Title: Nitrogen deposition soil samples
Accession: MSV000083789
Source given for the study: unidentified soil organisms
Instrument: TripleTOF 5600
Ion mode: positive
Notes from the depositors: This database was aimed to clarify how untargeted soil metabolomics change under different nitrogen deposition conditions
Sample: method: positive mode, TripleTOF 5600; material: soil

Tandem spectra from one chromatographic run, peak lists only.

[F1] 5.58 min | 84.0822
41.042|0.16, 42.037|1.00, 43.021|0.02, 43.057|0.18, 57.937|0.04, 68.051|0.02

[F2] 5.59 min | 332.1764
67.058|0.41, 69.072|0.33, 81.072|0.89, 98.984|0.30, 105.069|0.41, 106.075|0.41, 107.048|0.52, 107.084|0.41, 109.100|0.47, 121.065|0.99, 133.066|0.69, 135.069|0.35, 148.076|0.36, 165.086|0.26, 185.115|0.54, 207.030|0.43, 268.102|0.65, 279.228|1.00

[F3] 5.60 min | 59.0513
41.041|0.03, 41.045|0.02, 42.015|0.17, 42.896|0.02, 43.021|1.00, 53.005|0.06, 59.053|0.05

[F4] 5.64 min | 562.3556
72.084|0.04, 86.098|0.45, 91.055|0.10, 173.082|0.38, 185.163|0.14, 213.156|0.35, 226.158|0.15, 291.096|0.43, 309.211|0.06, 310.240|0.06, 323.127|1.00, 345.149|0.06, 425.202|0.42, 545.264|0.83

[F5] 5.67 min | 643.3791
86.099|0.05, 151.114|0.14, 197.137|0.08, 266.160|0.09, 294.172|0.37, 328.162|0.05, 333.207|0.05, 334.242|0.05, 365.219|0.44, 478.316|0.19, 625.374|1.00

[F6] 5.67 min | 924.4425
69.036|0.01, 155.068|0.05, 241.111|0.05, 327.146|0.02, 431.188|0.04, 924.440|1.00

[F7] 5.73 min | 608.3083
151.040|0.28, 153.055|0.12, 203.070|0.33, 231.066|0.06, 274.270|0.34, 296.257|0.25, 309.104|0.04, 323.100|0.26, 341.102|0.36, 355.115|0.61, 373.125|1.00, 457.169|0.13, 457.193|0.38, 457.215|0.13

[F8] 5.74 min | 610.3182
137.061|0.39, 161.061|0.34, 163.076|0.51, 193.087|0.88, 215.076|0.36, 233.085|0.43, 267.001|0.30, 274.266|0.36, 274.278|0.73, 281.046|0.31, 307.091|0.28, 307.103|0.49, 317.138|1.00, 325.094|0.31, 327.127|0.35, 339.126|0.74, 355.073|0.71, 441.195|1.00

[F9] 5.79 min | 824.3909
69.035|0.11, 155.071|0.36, 173.080|0.06, 241.107|0.17, 259.118|0.11, 274.278|0.05, 327.146|0.08, 345.155|0.16, 377.181|0.06, 431.192|0.11, 463.218|0.09, 517.229|0.09, 549.252|0.06, 635.290|0.05, 689.308|0.04, 721.331|0.07, 807.359|0.19, 824.392|1.00

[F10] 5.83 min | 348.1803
79.062|0.18, 83.052|0.11, 91.059|0.08, 105.070|0.27, 107.051|0.48, 117.070|0.09, 121.065|0.07, 133.065|1.00, 145.062|0.15, 147.119|0.05, 163.074|0.41, 171.107|0.11, 181.085|0.41, 207.104|0.09

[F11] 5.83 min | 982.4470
69.035|0.05, 155.069|0.25, 173.080|0.03, 241.106|0.09, 259.111|0.05, 259.119|0.04, 277.130|0.03, 327.142|0.13, 345.157|0.11, 363.168|0.05, 431.191|0.12, 499.213|0.03, 517.227|0.14, 535.240|0.03, 603.256|0.06, 879.378|0.14, 965.411|0.20, 982.449|1.00

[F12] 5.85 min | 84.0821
41.043|0.27, 42.037|1.00, 43.019|0.02, 43.058|0.17, 57.938|0.02

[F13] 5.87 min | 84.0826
41.042|0.30, 42.038|1.00, 43.057|0.12, 44.015|0.01, 53.003|0.02, 57.936|0.02

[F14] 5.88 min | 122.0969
41.042|0.06, 42.042|0.07, 44.058|0.01, 51.022|0.01, 53.040|0.15, 65.038|0.09, 66.046|0.08, 67.042|0.02, 77.039|0.34, 78.037|0.01, 79.054|0.46, 80.051|0.06, 81.070|0.07, 94.063|0.02, 106.064|0.49, 107.072|0.33, 120.080|0.14, 122.094|1.00

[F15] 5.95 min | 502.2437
81.069|0.02, 133.067|0.08, 137.059|0.58, 161.058|0.48, 199.069|0.16, 217.106|0.03, 248.082|0.11, 263.096|0.14, 263.113|0.11, 291.083|0.11, 291.103|1.00, 323.122|0.48, 425.202|0.14

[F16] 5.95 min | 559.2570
57.070|0.02, 137.058|0.34, 143.047|0.04, 151.041|0.56, 171.045|0.02, 187.227|0.02, 199.038|0.07, 203.073|0.19, 231.070|0.11, 277.080|0.14, 290.270|1.00, 327.110|0.09, 327.126|0.22, 341.095|0.12, 355.121|0.85

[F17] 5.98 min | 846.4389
119.086|0.25, 133.066|0.01, 135.081|0.08, 147.066|0.01, 281.140|0.11, 290.270|0.02, 295.120|0.03, 397.201|0.03, 415.212|1.00, 416.217|0.01, 432.239|0.24, 846.437|0.01

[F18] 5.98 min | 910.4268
69.034|0.07, 119.086|0.37, 135.080|0.13, 155.068|0.23, 241.109|0.12, 259.113|0.12, 281.146|0.10, 327.142|0.07, 397.210|0.09, 413.185|0.08, 415.210|0.59, 431.193|0.07, 495.238|0.07, 496.254|0.07, 603.269|0.14, 807.368|0.07, 893.416|0.18, 910.424|1.00

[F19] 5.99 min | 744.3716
119.085|0.34, 129.056|0.01, 135.081|0.08, 147.065|0.02, 277.215|0.03, 281.135|0.06, 294.242|0.02, 295.118|0.04, 295.238|0.02, 312.267|0.01, 313.262|0.02, 330.176|0.01, 330.263|0.01, 397.187|0.03, 415.210|1.00, 416.209|0.03, 416.221|0.02, 432.238|0.22

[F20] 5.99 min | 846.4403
107.086|0.01, 119.086|0.25, 135.081|0.10, 147.065|0.02, 281.139|0.14, 295.118|0.03, 397.202|0.03, 415.212|1.00, 416.219|0.01, 432.239|0.26, 846.444|0.02

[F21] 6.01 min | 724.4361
119.086|0.44, 135.081|0.14, 166.122|0.03, 170.122|0.05, 257.194|0.02, 275.200|0.29, 292.225|1.00, 293.207|0.26, 310.236|0.35, 415.195|0.19, 415.214|0.30, 437.185|0.03, 437.208|0.11, 438.201|0.04

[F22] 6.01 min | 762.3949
119.087|0.26, 135.082|0.06, 155.072|0.05, 173.085|0.11, 186.158|0.04, 201.117|0.04, 281.144|0.02, 347.164|0.05, 348.200|0.28, 415.215|1.00, 416.233|0.02, 432.240|0.25, 437.199|0.16, 453.176|0.10, 745.387|0.20, 762.392|0.10

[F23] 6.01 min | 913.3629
434.186|0.02, 437.193|0.51, 453.150|0.08, 453.169|0.04, 499.164|1.00, 500.155|0.01, 867.349|0.12, 867.395|0.02

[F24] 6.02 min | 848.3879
119.086|0.43, 120.090|0.15, 135.081|0.11, 136.085|0.04, 147.066|0.02, 281.138|0.09, 282.143|0.08, 283.144|0.03, 295.115|0.03, 296.123|0.02, 398.202|0.02, 415.211|0.64, 416.214|1.00, 417.218|0.68, 432.238|0.18, 433.240|0.26, 434.183|0.06, 434.244|0.17

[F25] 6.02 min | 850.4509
119.086|0.12, 120.089|0.06, 135.082|0.03, 136.085|0.02, 281.145|0.02, 415.214|0.07, 416.214|0.21, 417.214|0.21, 418.220|0.15, 419.204|0.02, 419.229|0.03, 432.233|0.02, 433.242|0.03, 434.183|0.02, 434.245|0.08, 435.187|0.03, 435.252|0.02, 437.193|1.00

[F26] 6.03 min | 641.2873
119.085|0.40, 124.995|0.08, 144.021|0.14, 166.037|0.29, 227.080|0.20, 233.073|0.24, 300.109|0.84, 353.227|0.10, 367.145|0.94, 367.163|0.17, 391.094|0.21, 417.105|0.10, 434.152|0.07, 434.178|1.00, 434.686|0.22, 437.187|0.17, 453.145|0.28, 453.167|0.08

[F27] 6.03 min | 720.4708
119.086|0.36, 129.055|0.02, 135.081|0.06, 147.061|0.01, 151.080|0.02, 166.039|0.02, 281.136|0.06, 295.115|0.01, 300.108|0.03, 367.151|0.01, 415.210|1.00, 432.236|0.34

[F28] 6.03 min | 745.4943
107.087|0.02, 119.086|0.41, 120.090|0.07, 135.080|0.11, 136.084|0.03, 278.242|0.02, 279.232|0.03, 281.140|0.12, 296.260|0.10, 314.268|0.14, 331.190|0.01, 332.290|0.02, 397.201|0.02, 415.211|1.00, 416.215|0.39, 432.236|0.22, 433.240|0.15, 437.195|0.17

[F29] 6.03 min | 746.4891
87.045|0.03, 119.087|0.31, 120.091|0.04, 135.081|0.08, 279.229|0.03, 281.133|0.09, 296.265|0.02, 314.268|0.03, 332.221|0.13, 332.281|0.26, 397.215|0.02, 415.211|1.00, 416.216|0.28, 417.216|0.08, 432.238|0.18, 433.237|0.06, 437.195|0.68, 438.183|0.03

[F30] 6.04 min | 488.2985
73.028|0.03, 74.097|1.00, 119.084|0.55, 133.062|0.17, 135.080|0.16, 270.083|0.11, 415.202|0.21, 424.326|0.21

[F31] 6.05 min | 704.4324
120.085|0.11, 185.169|0.08, 199.149|0.08, 213.156|0.08, 290.269|0.39, 310.170|0.09, 376.181|0.30, 383.304|0.12, 409.245|0.10, 437.197|0.49, 522.329|0.10, 574.315|0.16, 588.346|0.15, 642.394|0.16, 669.379|0.09, 687.367|0.28, 687.398|1.00, 688.400|0.09

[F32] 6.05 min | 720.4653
69.035|0.02, 119.086|0.29, 127.038|0.02, 135.079|0.08, 147.067|0.01, 239.206|0.03, 281.142|0.08, 290.280|0.02, 295.121|0.04, 415.212|1.00, 432.233|0.23, 432.275|0.05, 437.198|0.01, 703.413|0.02

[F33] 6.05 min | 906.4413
119.086|0.20, 135.083|0.11, 145.064|0.04, 281.146|0.16, 295.126|0.05, 323.123|0.02, 415.211|1.00, 432.237|0.23, 438.202|0.02, 491.145|0.04, 492.233|0.57

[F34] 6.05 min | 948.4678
119.085|0.25, 135.083|0.04, 383.145|0.02, 415.211|1.00, 432.239|0.36, 432.277|0.05, 438.201|0.04, 534.119|0.02, 534.150|0.06, 534.260|0.16, 877.497|0.05

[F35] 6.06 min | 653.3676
167.116|0.01, 181.139|0.02, 195.110|0.03, 209.130|0.02, 294.183|0.07, 309.224|0.01, 322.200|0.02, 322.209|0.04, 393.243|0.04, 407.260|0.11, 435.802|0.02, 437.193|1.00, 437.239|0.02, 506.335|0.05, 593.274|0.03, 635.379|0.01

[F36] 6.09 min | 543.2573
137.058|0.24, 175.078|0.12, 203.077|0.13, 215.068|0.42, 216.074|0.09, 247.077|0.05, 261.096|0.05, 275.066|0.05, 279.097|0.29, 307.090|0.44, 311.132|0.07, 321.114|0.15, 339.121|1.00, 357.128|0.31, 357.146|0.04, 437.190|0.36, 441.189|0.98, 525.230|0.07

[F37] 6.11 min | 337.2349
41.041|0.46, 69.070|1.00, 91.061|0.69, 103.079|0.73, 130.077|0.55, 319.220|0.43

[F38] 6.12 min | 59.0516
41.041|0.05, 42.013|0.10, 43.021|1.00, 44.027|0.04, 53.006|0.05, 59.051|0.05

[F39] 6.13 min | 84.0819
41.043|0.16, 42.037|1.00, 43.057|0.12, 57.936|0.04, 67.992|0.02, 68.054|0.01

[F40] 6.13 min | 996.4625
69.035|0.40, 155.071|1.00, 241.110|0.63, 259.121|0.31, 327.150|0.32, 345.149|0.58, 359.179|0.26, 417.155|0.28, 431.195|0.91, 445.224|0.25, 463.217|0.23, 517.219|0.22, 517.248|0.33, 531.241|0.22, 603.262|0.31, 679.273|0.71, 775.320|0.16, 807.359|0.17

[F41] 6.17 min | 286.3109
41.039|0.05, 43.057|0.07, 44.055|0.06, 57.068|0.02, 62.060|0.02, 71.089|0.10, 212.241|0.16, 230.244|1.00, 230.263|0.13

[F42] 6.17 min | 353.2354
86.096|0.05, 120.078|0.53, 131.091|0.18, 167.118|0.20, 195.106|1.00, 294.175|0.53, 294.192|0.09

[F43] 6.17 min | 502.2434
105.071|0.02, 137.058|0.24, 161.061|0.21, 171.083|0.03, 199.079|0.09, 205.119|0.03, 231.074|0.17, 248.080|0.09, 259.074|0.24, 260.083|0.13, 263.102|0.08, 276.080|0.10, 291.102|1.00, 323.129|0.43, 351.120|0.09, 383.137|0.03, 383.157|0.10, 393.167|0.04

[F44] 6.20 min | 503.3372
81.074|0.05, 292.105|0.29, 324.138|0.18, 419.291|0.08, 421.318|0.08, 437.289|0.04, 467.303|0.13, 467.329|0.09, 485.307|0.13, 485.327|0.20, 503.342|1.00

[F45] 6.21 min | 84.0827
41.041|0.13, 41.049|0.06, 42.036|1.00, 43.056|0.10, 57.935|0.05, 68.050|0.03

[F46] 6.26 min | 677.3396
187.150|0.04, 362.087|0.52, 380.098|0.05, 405.171|0.13, 416.133|0.13, 451.196|0.13, 475.166|0.07, 475.186|0.10, 493.191|0.48, 548.236|0.04, 557.314|0.07, 564.263|0.44, 573.325|0.15, 574.219|0.17, 574.244|0.41, 590.293|0.11, 592.248|1.00, 592.267|0.94

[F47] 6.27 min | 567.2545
195.043|0.05, 549.355|0.09, 567.250|1.00

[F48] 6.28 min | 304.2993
58.066|0.10, 65.039|0.03, 91.054|1.00, 212.234|0.44, 304.296|0.91

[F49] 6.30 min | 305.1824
56.968|0.02, 56.972|0.02, 58.068|0.19, 59.070|0.02, 65.041|0.05, 83.088|0.02, 84.967|0.03, 91.056|1.00, 92.059|0.51, 95.089|0.03, 105.071|0.02, 109.100|0.02, 119.091|0.04, 136.117|0.02, 199.153|0.02, 209.039|0.03, 212.239|0.29, 213.242|0.56

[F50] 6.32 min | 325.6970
56.966|0.52, 91.054|0.77, 95.086|0.24, 97.990|0.35, 105.068|0.20, 107.085|0.30, 109.099|0.17, 119.016|0.31, 119.088|0.22, 145.100|0.25, 147.115|0.20, 161.135|0.16, 215.145|1.00, 224.149|0.23, 227.179|0.17, 246.142|0.26, 255.152|0.35, 305.180|0.14

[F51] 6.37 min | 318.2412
91.054|0.14, 93.072|0.05, 95.082|0.03, 136.100|0.02, 318.238|1.00

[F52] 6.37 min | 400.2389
60.083|0.02, 73.031|0.12, 88.077|0.04, 133.083|0.08, 133.096|0.08, 219.110|0.11, 319.163|0.17, 336.220|1.00, 336.246|0.09, 354.241|0.63, 400.244|0.21

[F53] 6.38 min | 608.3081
81.068|0.15, 109.106|0.20, 131.048|0.03, 161.133|0.04, 163.071|0.11, 163.141|0.07, 163.152|0.11, 175.073|0.65, 187.146|0.08, 205.086|0.08, 243.209|0.22, 261.219|0.54, 278.248|1.00, 289.141|0.29, 294.234|0.07, 330.170|0.10, 338.279|0.15, 355.117|0.16

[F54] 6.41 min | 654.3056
107.049|0.07, 145.062|0.06, 163.074|0.29, 207.105|0.03, 654.298|1.00

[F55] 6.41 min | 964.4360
69.035|0.04, 155.071|0.17, 241.109|0.13, 259.115|0.01, 327.144|0.15, 345.155|0.02, 413.166|0.02, 413.183|0.04, 431.190|0.01, 499.220|0.06, 517.233|0.04, 585.236|0.01, 585.263|0.02, 603.258|0.02, 775.326|0.02, 947.392|0.02, 947.432|0.01, 964.442|1.00

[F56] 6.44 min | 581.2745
181.095|0.02, 231.098|0.09, 371.202|0.09, 563.384|0.11, 581.267|1.00

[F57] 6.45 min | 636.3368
147.085|0.02, 199.185|0.10, 229.084|0.06, 231.102|0.06, 263.105|0.01, 291.098|0.16, 295.094|0.02, 319.096|0.02, 323.122|0.03, 351.119|0.09, 368.123|0.08, 383.149|1.00, 383.166|0.17, 423.365|0.09, 485.212|0.60, 636.328|0.07

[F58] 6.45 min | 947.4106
69.035|0.20, 155.070|1.00, 241.108|0.61, 259.118|0.24, 327.143|0.63, 345.153|0.23, 413.178|0.47, 431.193|0.35, 499.210|0.23, 499.230|0.18, 517.226|0.32, 585.249|0.31, 603.268|0.20, 671.290|0.21, 689.299|0.41, 757.328|0.17, 843.379|0.17, 947.405|0.88

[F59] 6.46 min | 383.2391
91.059|0.03, 191.083|0.20, 319.206|0.65, 383.233|1.00

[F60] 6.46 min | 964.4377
69.035|0.03, 155.070|0.14, 173.081|0.01, 241.107|0.10, 259.118|0.03, 327.145|0.10, 345.152|0.04, 413.181|0.06, 431.189|0.04, 499.215|0.03, 517.227|0.05, 585.260|0.03, 603.262|0.03, 671.285|0.01, 689.298|0.02, 947.388|0.01, 947.420|0.02, 964.437|1.00

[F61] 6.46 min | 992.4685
155.068|0.01, 155.078|0.01, 241.106|0.02, 281.100|0.01, 327.146|0.02, 367.126|0.03, 413.189|0.01, 453.171|0.01, 499.199|0.02, 539.214|0.05, 625.245|0.01, 711.297|0.03, 797.311|0.04, 969.349|0.11, 969.382|0.26, 969.415|0.13, 969.480|0.02, 992.470|1.00

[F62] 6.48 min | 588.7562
55.058|0.13, 83.051|1.00, 84.054|0.04, 97.029|0.06, 101.061|0.18, 109.029|0.04, 127.041|0.14, 209.080|0.09, 227.090|0.78, 228.094|0.05, 245.102|0.49, 309.137|0.20, 327.148|0.52, 328.147|0.07, 409.195|0.04, 453.177|0.07, 471.182|0.07, 489.200|0.29

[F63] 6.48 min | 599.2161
83.050|0.41, 97.028|0.09, 139.008|0.08, 194.995|0.08, 227.093|0.15, 281.062|0.08, 309.128|0.10, 327.139|0.13, 327.160|0.06, 336.099|0.10, 365.095|0.07, 399.110|0.24, 425.108|0.25, 436.144|0.12, 499.164|0.47, 499.664|0.10, 597.313|0.07, 599.213|1.00

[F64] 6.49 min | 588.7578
55.056|0.06, 81.034|0.09, 83.050|1.00, 101.060|0.17, 127.037|0.10, 209.080|0.18, 227.090|0.67, 228.100|0.05, 245.099|0.42, 246.103|0.04, 309.133|0.09, 309.148|0.04, 327.146|0.49, 328.142|0.07, 471.181|0.09, 489.165|0.04, 489.200|0.24, 571.241|0.08

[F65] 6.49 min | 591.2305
83.049|0.75, 97.029|0.19, 101.061|0.17, 209.080|0.19, 223.083|0.21, 227.092|0.29, 233.068|0.26, 261.223|0.19, 265.092|0.34, 267.071|0.20, 278.247|0.34, 287.114|0.14, 309.131|0.17, 313.077|0.28, 349.109|0.24, 381.135|0.25, 409.137|1.00, 591.226|0.65

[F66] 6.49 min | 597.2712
55.057|0.10, 83.050|1.00, 97.029|0.07, 101.060|0.18, 127.040|0.07, 209.081|0.18, 227.092|0.80, 228.094|0.06, 245.102|0.57, 309.134|0.10, 327.145|0.70, 328.147|0.06, 435.169|0.05, 453.176|0.07, 471.186|0.11, 489.194|0.36, 490.199|0.04, 507.208|0.08

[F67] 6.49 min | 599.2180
55.057|0.06, 83.050|0.40, 97.029|0.09, 101.061|0.08, 139.009|0.07, 227.091|0.21, 235.029|0.12, 309.055|0.08, 327.148|0.08, 336.097|0.14, 343.063|0.08, 397.120|0.07, 399.112|0.31, 411.131|0.09, 425.112|0.25, 499.167|0.31, 499.662|0.14, 599.216|1.00

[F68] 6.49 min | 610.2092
55.057|0.16, 83.050|0.44, 97.032|0.13, 147.065|0.27, 207.030|0.25, 221.077|0.20, 221.083|0.20, 227.094|0.20, 261.222|0.14, 266.997|0.58, 281.053|1.00, 355.058|0.99, 355.071|0.79, 401.004|0.35, 447.089|0.19, 529.180|0.30, 599.732|0.43, 600.227|0.22

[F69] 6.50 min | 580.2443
55.058|0.11, 83.050|1.00, 97.027|0.18, 101.062|0.14, 109.030|0.08, 121.064|0.04, 127.037|0.12, 133.065|0.04, 145.047|0.15, 209.081|0.27, 227.092|0.88, 245.103|0.77, 287.103|0.05, 309.130|0.10, 327.145|0.51, 338.256|0.05, 471.190|0.27, 489.186|0.06

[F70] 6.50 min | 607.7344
55.055|0.04, 69.033|0.04, 83.050|1.00, 97.029|0.03, 101.063|0.15, 127.039|0.21, 197.011|0.23, 201.166|0.03, 227.092|0.75, 283.012|0.07, 294.247|0.07, 327.143|0.27, 328.146|0.08, 338.270|0.08, 443.086|0.50, 515.098|0.10

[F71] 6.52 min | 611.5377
109.099|0.04, 133.097|0.08, 243.210|0.06, 245.223|0.09, 261.222|0.27, 278.246|0.22, 279.228|0.09, 279.246|0.05, 280.263|0.07, 281.059|0.05, 281.247|0.16, 295.246|0.07, 296.268|0.08, 298.276|0.47, 316.225|1.00, 316.289|0.56, 318.238|0.22, 355.068|0.19

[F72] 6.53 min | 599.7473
55.057|0.25, 83.051|1.00, 97.029|0.14, 101.062|0.21, 227.092|0.91, 281.077|0.21, 309.139|0.15, 327.143|0.73, 349.113|0.21, 379.053|0.16, 399.116|0.22, 425.116|0.40, 426.122|0.14, 499.159|0.16, 499.177|0.19, 499.665|0.51, 511.182|0.19, 593.208|0.17

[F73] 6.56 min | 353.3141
60.085|1.00, 77.036|0.08, 81.072|0.50, 93.068|0.36, 147.113|0.34, 261.095|0.15, 277.217|0.23

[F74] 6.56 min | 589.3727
83.054|0.16, 137.095|0.03, 149.064|0.03, 175.075|0.04, 177.091|0.08, 217.106|0.08, 241.190|0.18, 259.195|0.14, 278.247|0.19, 279.159|1.00, 294.239|0.15, 294.251|0.47, 311.185|0.45, 589.379|0.14
